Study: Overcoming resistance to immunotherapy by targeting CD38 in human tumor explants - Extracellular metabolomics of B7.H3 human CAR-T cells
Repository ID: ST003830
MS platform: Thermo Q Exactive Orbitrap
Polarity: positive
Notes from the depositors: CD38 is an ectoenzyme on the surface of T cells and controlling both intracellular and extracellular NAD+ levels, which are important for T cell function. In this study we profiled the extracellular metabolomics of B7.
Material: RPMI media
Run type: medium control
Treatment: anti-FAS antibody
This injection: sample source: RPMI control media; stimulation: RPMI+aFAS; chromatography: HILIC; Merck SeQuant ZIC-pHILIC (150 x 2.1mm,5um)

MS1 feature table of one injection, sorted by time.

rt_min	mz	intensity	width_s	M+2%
8.04	413.084	1.2e6	15	-
8.04	216.098	1.0e6	10	-
8.04	490.121	1.0e6	17	-
8.04	333.099	7.0e5	13	-
8.04	207.098	6.9e5	14	-
8.04	382.151	6.4e5	17	-
8.04	262.129	6.0e5	32	-
8.04	574.196	5.3e5	11	-
8.04	174.040	5.0e5	35	-
8.04	380.048	4.8e5	24	-
8.04	216.113	4.8e5	33	-
8.04	281.030	4.6e5	16	-
8.04	376.102	4.6e5	9	-
8.04	115.087	4.4e5	21	-
8.04	594.129	4.0e5	10	-
8.04	301.075	4.0e5	22	-
8.04	406.132	3.6e5	10	-
8.04	305.146	3.2e5	15	-
8.04	244.166	3.2e5	10	-
8.06	195.038	1.6e6	12	-
8.06	472.184	1.4e6	12	-
8.06	176.105	1.3e6	15	-
8.06	307.026	9.2e5	20	-
8.06	462.153	8.3e5	14	-
8.06	163.060	5.3e5	16	-
8.06	471.187	3.9e5	14	-
8.06	562.215	3.2e5	9	-
8.06	394.083	3.1e5	20	-
8.08	520.145	5.4e5	10	-
8.10	310.113	2.5e6	15	-
8.10	287.081	1.9e6	12	-
8.10	197.090	1.7e6	16	-
8.10	155.045	9.8e5	13	-
8.10	348.069	5.5e5	12	-
8.10	225.098	5.2e5	14	-
8.10	351.043	4.9e5	13	-
8.10	232.093	3.4e5	13	-
8.12	258.108	1.4e6	13	-
8.12	222.043	8.6e5	25	-
8.12	188.092	5.6e5	14	-
8.12	84.081	5.3e5	17	-
8.12	248.124	4.3e5	28	-
8.12	296.085	3.5e5	25	-
8.12	365.156	3.2e5	20	-
8.12	319.076	3.2e5	6	-
8.14	392.193	2.9e6	12	-
8.14	329.062	2.1e6	10	-
8.14	302.135	7.8e5	22	-
8.16	349.052	2.1e6	12	-
8.16	306.058	4.1e5	9	-
8.18	950.822	2.2e6	26	-
8.18	951.156	1.1e6	10	-
8.18	167.053	7.2e5	7	-
8.18	341.084	4.2e5	10	-
8.18	140.071	3.1e5	23	-
8.20	222.097	1.2e6	18	-
8.20	318.129	7.9e5	14	-
8.20	246.108	7.3e5	15	-
8.20	376.135	6.7e5	17	-
8.20	205.082	3.5e5	12	-
8.22	241.130	2.6e6	16	-
8.22	236.014	2.2e6	38	-
8.22	231.098	1.9e6	78	-
8.22	159.077	1.6e6	14	-
8.22	194.118	8.7e5	60	-
8.22	186.076	7.5e5	24	-
8.22	173.092	7.3e5	14	-
8.22	203.139	7.1e5	21	-
8.22	164.067	4.0e5	24	-
8.22	311.037	3.8e5	16	-
8.22	228.134	3.2e5	22	-
8.22	152.082	3.2e5	28	-
8.24	310.096	2.3e6	9	-
8.24	292.085	1.5e6	9	-
8.24	244.064	9.8e5	10	-
8.24	365.174	4.9e5	13	-
8.24	329.029	3.7e5	12	-
8.26	261.108	1.8e6	12	-
8.26	166.046	1.6e6	12	-
8.26	198.088	1.4e6	12	-
8.26	166.044	6.1e5	16	-
8.26	931.814	4.3e5	12	-
8.26	261.054	4.2e5	9	-
8.26	271.092	4.1e5	28	-
8.26	155.107	3.7e5	61	-
8.27	232.082	2.3e6	17	-
8.27	114.066	2.0e6	16	-
8.27	231.145	1.4e6	16	-
8.27	950.600	1.3e6	20	-
8.27	257.085	5.3e5	16	-
8.27	950.487	5.1e5	10	-
8.27	166.041	4.8e5	10	-
8.27	394.058	3.7e5	7	-
8.29	167.053	1.7e6	13	-
8.29	142.074	1.7e6	14	-
8.29	75.026	1.6e6	13	-
8.29	202.180	5.9e5	66	-
8.29	255.134	5.2e5	14	-
8.29	245.077	3.9e5	31	-
8.29	237.108	3.8e5	17	-
